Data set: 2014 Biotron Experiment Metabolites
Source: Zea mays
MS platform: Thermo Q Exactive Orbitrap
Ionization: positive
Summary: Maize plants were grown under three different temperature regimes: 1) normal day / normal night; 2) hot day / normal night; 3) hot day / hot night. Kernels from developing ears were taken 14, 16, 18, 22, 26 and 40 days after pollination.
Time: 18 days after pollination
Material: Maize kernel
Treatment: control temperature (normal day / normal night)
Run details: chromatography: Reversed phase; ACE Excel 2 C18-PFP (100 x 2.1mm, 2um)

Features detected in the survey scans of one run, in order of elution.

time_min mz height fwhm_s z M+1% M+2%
10.07 102.012 1.1e5 2 - - -
10.09 73.532 1.4e5 2 - - -
10.09 152.017 1.0e5 7 - - -
10.10 70.013 3.0e5 3 - - -
10.10 99.015 1.2e5 9 - - -
10.11 102.061 2.8e5 2 - - -
10.12 89.507 1.1e6 2 - - -
10.12 82.023 4.2e5 7 - - -
10.12 73.532 1.3e5 3 - - -
10.12 222.147 4.6e5 14 - - -
10.12 264.157 1.7e5 4 - - -
10.12 102.056 1.5e5 6 - - -
10.12 82.020 1.1e5 6 - - -
10.13 200.165 4.4e5 14 1 11 -
10.13 123.551 1.1e5 8 - - -
10.13 83.518 1.8e5 7 - - -
10.14 102.061 1.9e5 2 - - -
10.14 151.112 1.3e5 28 - - -
10.14 112.520 8.4e4 5 - - -
10.15 91.028 4.8e5 10 - - -
10.15 102.062 3.0e5 3 - - -
10.15 230.175 2.2e5 5 1 22 -
10.15 123.546 1.1e5 1 - - -
10.15 70.013 2.7e5 2 - - -
10.15 212.165 1.2e5 5 - - -
10.16 102.045 3.2e5 6 - - -
10.16 123.551 1.1e5 6 - - -
10.17 73.532 1.3e5 2 - - -
10.17 82.020 8.6e4 2 - - -
10.17 70.013 2.8e5 1 - - -
10.18 113.036 1.9e5 117 - - -
10.18 109.042 1.3e5 117 - - -
10.18 238.178 1.3e5 4 - - -
10.19 216.196 2.1e5 3 1 13 -
10.19 220.935 1.8e5 244 - - -
10.20 94.546 3.2e5 151 - - -
10.20 70.013 2.5e5 2 - - -
10.21 73.532 1.4e5 3 - - -
10.21 195.138 7.1e5 4 1 14 -
10.21 135.117 1.6e5 4 - - -
10.21 169.123 1.2e5 28 - - -
10.22 89.507 1.1e6 2 - - -
10.22 83.518 1.5e5 4 - - -
10.22 82.023 4.2e5 5 - - -
10.22 112.520 1.0e5 6 - - -
10.23 145.065 9.5e4 12 - - -
10.24 208.039 9.3e5 267 - - -
10.24 99.014 9.7e4 2 - - -
10.24 123.547 8.2e4 1 - - -
10.25 102.012 1.4e5 13 - - -
10.26 102.024 2.4e5 2 - - -
10.27 90.507 1.7e5 9 - - -
10.27 308.222 1.3e6 4 1 17 2
10.27 289.642 6.3e5 4 2 25 -
10.27 70.013 2.8e5 2 - - -
10.27 477.248 8.2e4 3 2 56 -
10.28 458.275 8.6e5 4 1 26 6
10.28 248.614 4.6e5 4 2 24 -
10.28 475.302 2.3e5 4 1 29 -
10.28 502.239 1.5e5 3 1 23 -
10.28 99.014 9.5e4 2 - - -
10.30 91.028 4.6e5 3 - - -
10.30 153.063 1.2e5 4 - - -
10.30 219.147 1.2e5 4 - - -
10.30 82.023 3.6e5 3 - - -
10.30 102.008 2.3e5 2 - - -
10.30 73.532 1.4e5 7 - - -
10.30 112.520 8.3e4 3 - - -
10.31 89.507 9.8e5 2 - - -
10.31 156.086 1.1e5 5 - - -
10.32 191.164 5.6e5 5 - - -
10.33 115.112 8.9e4 4 - - -
10.35 89.507 1.0e6 4 - - -
10.35 83.518 1.9e5 9 - - -
10.35 70.013 2.5e5 3 - - -
10.36 99.014 1.1e5 6 - - -
10.36 164.038 9.4e4 20 - - -
10.37 154.013 1.9e5 192 - - -
10.38 90.507 1.5e5 6 - - -
10.38 73.532 1.3e5 2 - - -
10.38 112.520 8.3e4 5 - - -
10.39 91.028 4.8e5 3 - - -
10.40 73.532 1.4e5 2 - - -
10.41 89.507 1.1e6 2 - - -
10.41 82.023 4.0e5 7 - - -
10.41 102.008 2.1e5 3 - - -
10.41 91.028 4.5e5 3 - - -
10.41 495.177 3.2e5 4 1 28 -
10.41 287.579 2.0e5 4 2 30 -
10.41 517.159 2.0e5 5 1 29 -
10.41 512.204 1.1e5 4 1 30 -
10.41 308.092 1.1e5 4 2 32 -
10.43 123.546 1.5e5 39 - - -
10.43 73.532 1.4e5 4 - - -
10.45 70.013 2.9e5 7 - - -
10.45 99.014 1.1e5 2 - - -
10.46 89.507 1.1e6 5 - - -
10.48 212.165 1.1e5 5 - - -
10.48 132.035 1.0e5 10 - - -
10.49 234.146 1.7e5 4 - - -
10.49 99.015 1.1e5 8 - - -
10.50 193.159 1.2e5 7 - - -
10.50 82.020 1.1e5 7 - - -
10.50 211.169 8.7e4 10 - - -
10.52 70.013 2.5e5 2 - - -
10.52 83.518 1.5e5 8 - - -
10.52 175.094 9.3e4 6 - - -
10.52 251.162 1.9e5 9 - - -
10.53 102.013 1.3e5 9 - - -
10.53 73.532 1.2e5 3 - - -
10.53 91.028 4.4e5 16 - - -
10.53 90.507 1.7e5 5 - - -
10.54 102.046 3.1e5 10 - - -
10.54 70.013 2.8e5 1 - - -
10.55 169.076 9.3e4 4 - - -
10.55 89.507 1.0e6 2 - - -
10.55 82.023 4.2e5 8 - - -
10.55 73.532 1.4e5 1 - - -
10.56 193.974 5.1e5 250 - - -
10.56 70.013 2.5e5 4 - - -
10.57 99.056 7.4e5 49 - - -
10.57 102.008 2.5e5 10 - - -
10.57 102.012 9.4e4 7 - - -
10.57 102.057 1.2e5 11 - - -
10.58 89.507 9.7e5 4 - - -
10.58 91.025 8.3e4 6 - - -
10.58 111.520 1.7e5 288 - - -
10.58 112.520 8.1e4 3 - - -
10.59 102.061 2.6e5 2 - - -
10.60 83.518 1.6e5 3 - - -
10.61 73.532 1.6e5 4 - - -
10.61 495.177 8.8e4 7 1 35 -
10.62 70.013 2.6e5 1 - - -
10.62 90.507 1.5e5 4 - - -
10.62 99.014 8.3e4 2 - - -
10.62 102.023 3.0e5 6 - - -
10.62 102.061 2.9e5 4 - - -
10.62 123.551 1.2e5 43 - - -
10.64 205.614 2.3e5 6 - - -
10.64 353.230 1.5e5 6 - - -
10.64 226.128 1.0e5 7 2 28 -
10.64 287.579 9.0e4 5 - - -
10.64 89.507 9.9e5 3 - - -
10.65 124.544 4.6e5 235 - - -
10.66 73.532 1.5e5 6 - - -
10.67 350.230 1.0e5 11 - - -
10.68 136.022 1.6e5 10 - - -
10.68 155.107 9.5e4 7 - - -
10.68 112.520 9.2e4 2 - - -
10.68 266.173 3.1e5 4 1 13 -
10.68 182.599 1.3e5 4 - - -
10.69 244.191 1.2e6 4 1 14 -
10.69 226.180 5.0e5 4 1 13 -
10.70 90.507 1.4e5 5 - - -
10.70 427.267 3.5e5 5 - - -
10.70 121.065 9.9e4 13 - - -
10.71 83.518 1.2e5 1 - - -
10.71 99.015 9.4e4 7 - - -
10.72 109.522 5.7e5 43 - - -
10.72 82.020 8.6e4 3 - - -
10.73 102.013 1.4e5 13 - - -
10.73 70.013 2.5e5 7 - - -
10.74 91.028 4.2e5 7 - - -
10.75 227.164 8.7e4 5 - - -
10.75 112.520 8.5e4 2 - - -
10.75 73.532 1.5e5 3 - - -
10.76 70.013 2.6e5 6 - - -
10.77 89.507 9.0e5 2 - - -
10.78 82.020 9.9e4 4 - - -
10.78 89.507 8.9e5 2 - - -
10.79 83.518 1.2e5 2 - - -
10.80 99.056 6.8e5 1 - - -
10.80 102.062 2.9e5 9 - - -
10.81 99.014 9.0e4 2 - - -
10.81 102.008 2.0e5 2 - - -
10.81 73.532 1.3e5 7 - - -
10.84 89.507 8.7e5 2 - - -
10.84 122.562 8.8e4 9 - - -
10.85 114.017 8.7e4 23 - - -
10.85 214.180 3.8e5 14 - - -
10.85 236.162 3.7e5 14 1 14 -
10.85 82.020 8.8e4 2 - - -
10.86 70.013 2.1e5 2 - - -
10.86 140.011 3.2e5 398 - - -
10.87 110.522 9.6e5 41 - - -
10.87 83.518 1.2e5 3 - - -
10.87 139.112 8.0e4 11 - - -
10.88 89.507 8.5e5 4 - - -
10.90 102.013 1.1e5 11 - - -
10.91 70.013 2.4e5 2 - - -
10.91 265.216 8.1e4 5 1 23 -
10.92 326.232 4.6e5 4 1 19 -
10.93 223.620 1.6e5 4 2 30 -
10.93 73.532 1.3e5 3 - - -
10.93 233.162 1.0e5 4 - - -
10.94 83.518 1.3e5 3 - - -
10.94 99.056 7.1e5 10 - - -
10.95 122.533 8.2e4 6 - - -
10.95 123.546 1.6e5 1 - - -
10.96 91.028 3.9e5 13 - - -
10.96 83.518 1.3e5 3 - - -
10.96 90.507 1.4e5 8 - - -
10.97 82.023 3.7e5 14 - - -
10.99 70.013 2.1e5 3 - - -
10.99 90.507 1.4e5 1 - - -
10.99 123.046 3.1e5 216 - - -
11.00 160.070 1.1e5 4 - - -
11.00 187.127 9.6e4 8 - - -
11.00 102.061 2.6e5 2 - - -
11.02 90.507 1.3e5 3 - - -
11.03 89.507 8.6e5 3 - - -
11.04 130.522 1.1e5 110 - - -
11.04 123.551 1.2e5 21 - - -
11.05 99.056 7.7e5 13 - - -
11.05 70.013 2.5e5 15 - - -
11.05 125.096 1.2e5 8 - - -
11.06 81.518 4.5e5 6 - - -
11.07 163.112 3.6e5 5 1 12 -
11.07 331.248 3.2e5 4 1 22 -
11.07 295.227 1.7e5 5 1 19 -
11.07 104.533 1.4e5 53 - - -
11.08 131.553 3.5e5 201 - - -
11.08 102.046 2.9e5 9 - - -
11.08 83.518 9.4e4 2 - - -
11.08 122.562 9.4e4 5 - - -
11.10 99.014 8.0e4 2 - - -
11.11 226.180 1.3e5 5 1 9 -
11.12 305.209 3.7e5 5 - - -
11.12 248.162 1.8e5 4 - - -
11.13 82.023 3.2e5 1 - - -
11.14 89.507 7.7e5 2 - - -
11.16 83.518 1.3e5 5 - - -
11.16 73.532 1.1e5 1 - - -
11.16 261.110 4.0e5 5 1 16 -
11.17 73.532 1.3e5 3 - - -
11.18 89.507 8.3e5 5 - - -
11.18 95.045 3.5e5 75 - - -
11.18 353.230 3.2e5 4 1 21 -
11.18 82.023 3.2e5 4 - - -
11.18 226.128 2.8e5 5 - - -
11.18 239.128 8.5e4 5 - - -
11.18 331.248 5.3e5 4 1 20 -
11.18 327.141 9.6e4 8 1 20 -
11.19 102.023 2.0e5 2 - - -
11.19 205.614 1.0e5 6 - - -
11.20 427.267 3.2e5 5 1 23 -
11.20 313.237 1.0e5 5 1 25 -
11.20 211.133 8.5e4 4 - - -
11.20 91.028 3.8e5 19 - - -
11.20 102.061 2.4e5 4 - - -
11.21 102.075 8.1e4 2 - - -
11.21 192.139 1.3e5 5 - - -
11.22 167.096 1.9e5 4 2 23 -
11.22 83.518 1.2e5 3 - - -
11.22 73.532 1.2e5 4 - - -
11.23 195.175 1.3e6 4 1 14 -
11.23 177.164 5.2e5 5 1 17 -
11.23 132.035 8.2e4 9 - - -
11.23 235.167 8.1e4 5 - - -
11.24 213.185 1.1e5 5 - - -
11.25 82.023 3.2e5 3 - - -
11.25 334.235 2.0e5 16 1 23 -
11.25 163.112 3.7e5 5 1 12 -
11.27 102.062 2.2e5 3 - - -
11.27 311.222 8.2e4 6 - - -
11.28 102.046 2.3e5 19 - - -
11.28 83.518 1.2e5 5 - - -
11.29 70.013 2.0e5 2 - - -
11.29 102.056 9.5e4 8 - - -
11.29 89.507 8.2e5 3 - - -
11.29 102.061 2.6e5 2 - - -
11.30 123.546 1.3e5 1 - - -
11.31 288.922 1.2e5 254 - - -
11.32 89.507 8.0e5 2 - - -
11.32 70.013 2.0e5 2 - - -
11.32 73.532 1.2e5 5 - - -
11.32 90.507 1.2e5 4 - - -
11.35 303.087 2.2e5 5 1 19 -
11.36 70.013 1.9e5 10 - - -
11.37 91.028 2.8e5 4 - - -
11.37 90.507 1.3e5 2 - - -
11.37 112.520 8.8e4 5 - - -
11.38 114.559 1.5e5 189 - - -
11.38 73.532 1.1e5 4 - - -
11.39 82.023 3.1e5 11 - - -
11.39 83.518 1.1e5 2 - - -
11.39 215.164 1.4e5 4 - - -
11.39 176.140 9.9e4 100 - - -
11.40 102.075 9.3e4 6 - - -
11.40 132.036 8.2e4 4 - - -
11.41 112.520 9.2e4 4 - - -
11.42 90.508 1.3e5 6 - - -
11.42 102.007 2.3e5 2 - - -
11.42 123.551 1.2e5 53 - - -
11.43 102.012 1.1e5 3 - - -
11.43 102.075 8.8e4 3 - - -
11.44 102.008 2.0e5 2 - - -
11.44 73.533 1.2e5 2 - - -
11.44 352.246 9.2e4 6 - - -
11.47 250.178 1.1e6 16 1 14 -
11.47 110.523 7.4e5 16 - - -
11.47 83.518 1.2e5 8 - - -
11.49 228.196 1.2e6 15 - - -
11.49 158.154 3.6e5 4 1 10 -
11.50 89.507 6.9e5 2 - - -
11.50 186.186 4.7e5 9 1 14 -
11.50 90.507 1.2e5 2 - - -
11.51 102.057 9.1e4 10 - - -
11.51 247.178 1.8e5 4 1 18 -
11.52 70.013 2.3e5 2 - - -
11.52 229.199 1.6e5 14 - - -
11.53 225.196 1.5e5 5 1 14 -
11.55 83.518 1.1e5 3 - - -
11.55 269.212 1.2e5 15 - - -
11.56 91.028 3.3e5 56 - - -
11.56 190.087 6.2e5 4 1 11 -
11.56 130.066 2.3e5 5 1 11 -
11.57 89.507 6.9e5 3 - - -
11.58 336.251 9.7e4 25 1 20 -
11.60 279.094 4.5e5 4 1 19 -
11.60 301.076 1.8e5 4 1 24 -
11.61 83.518 9.8e4 5 - - -
11.62 89.507 6.3e5 3 - - -
11.62 177.164 1.3e5 5 - - -
11.62 90.508 1.2e5 12 - - -
11.62 183.092 8.2e4 3 - - -
11.64 70.013 1.8e5 13 - - -
11.64 73.533 1.2e5 12 - - -
11.64 195.139 1.0e5 5 - - -
11.65 213.149 9.1e4 4 - - -
11.65 343.296 2.6e5 5 1 25 -
11.65 365.278 1.8e5 5 1 25 -
11.68 83.518 9.7e4 7 - - -
11.69 338.268 2.2e5 4 1 24 -
11.69 102.007 2.1e5 5 - - -
11.69 102.023 1.9e5 2 - - -
11.69 316.285 9.1e4 5 - - -
11.69 192.584 8.4e4 5 - - -
11.69 205.123 4.6e5 6 1 15 -
11.70 73.532 1.1e5 1 - - -
11.71 262.179 2.9e5 5 1 15 -
11.71 172.071 2.8e5 5 - - -
11.71 223.133 2.7e5 6 - - -
11.71 177.091 1.1e5 5 - - -
11.72 240.196 1.7e5 4 1 13 -
11.73 127.112 4.2e5 7 - - -
11.73 109.102 3.0e5 7 - - -
11.73 110.523 6.9e5 2 - - -
11.74 89.507 5.9e5 3 - - -
11.74 73.532 1.1e5 5 - - -
11.74 82.023 2.6e5 12 - - -
11.75 110.522 6.3e5 5 - - -
11.75 137.133 1.1e5 5 - - -
11.75 81.519 3.3e5 5 - - -
11.76 295.227 1.2e5 6 1 18 -
11.77 313.237 1.2e5 5 1 21 -
11.78 331.249 5.5e5 5 1 20 -
11.78 557.167 2.5e5 5 1 36 -
11.78 353.231 4.4e5 5 1 19 -
11.78 205.615 1.7e5 5 2 24 -
11.78 885.243 1.4e5 4 - - -
11.78 451.108 1.1e5 4 2 47 -
11.78 90.507 1.1e5 2 - - -
11.79 89.507 6.1e5 3 - - -
11.79 226.128 9.2e4 6 - - -
11.80 269.211 9.3e4 5 - - -
11.82 307.189 1.0e5 5 - - -
11.82 90.508 9.5e4 1 - - -
11.82 321.204 8.9e4 9 - - -
11.83 89.507 5.8e5 5 - - -
11.83 659.415 2.3e5 4 1 40 -
11.85 110.523 6.1e5 3 - - -
11.85 102.062 2.0e5 2 - - -
11.85 102.007 1.6e5 2 - - -
11.85 83.518 1.1e5 5 - - -
11.87 73.533 1.0e5 6 - - -
11.88 82.023 2.4e5 5 - - -
11.88 83.518 8.9e4 3 - - -
11.90 73.533 1.1e5 4 - - -
11.91 102.046 1.6e5 8 - - -
11.92 110.522 5.9e5 3 - - -
11.92 89.507 5.7e5 3 - - -
11.93 94.547 2.3e5 120 - - -
11.94 309.131 1.2e5 5 1 24 -
11.95 305.209 1.1e5 32 - - -
11.95 113.036 1.1e5 10 - - -
11.96 110.523 5.6e5 2 - - -
11.96 102.063 1.5e5 7 - - -
11.97 102.007 1.7e5 3 - - -
11.97 101.073 9.1e4 3 - - -
11.98 274.275 2.2e5 5 1 17 -
11.98 350.231 2.1e5 7 - - -
11.98 226.952 2.4e5 133 - - -
11.99 70.013 1.3e5 4 - - -
11.99 269.212 1.2e5 5 1 21 -
12.00 188.062 1.1e5 4 2 31 -
12.01 110.523 5.4e5 3 - - -
12.01 214.090 8.7e4 5 - - -
12.02 83.062 1.5e5 4 - - -
12.02 265.105 8.6e4 5 - - -
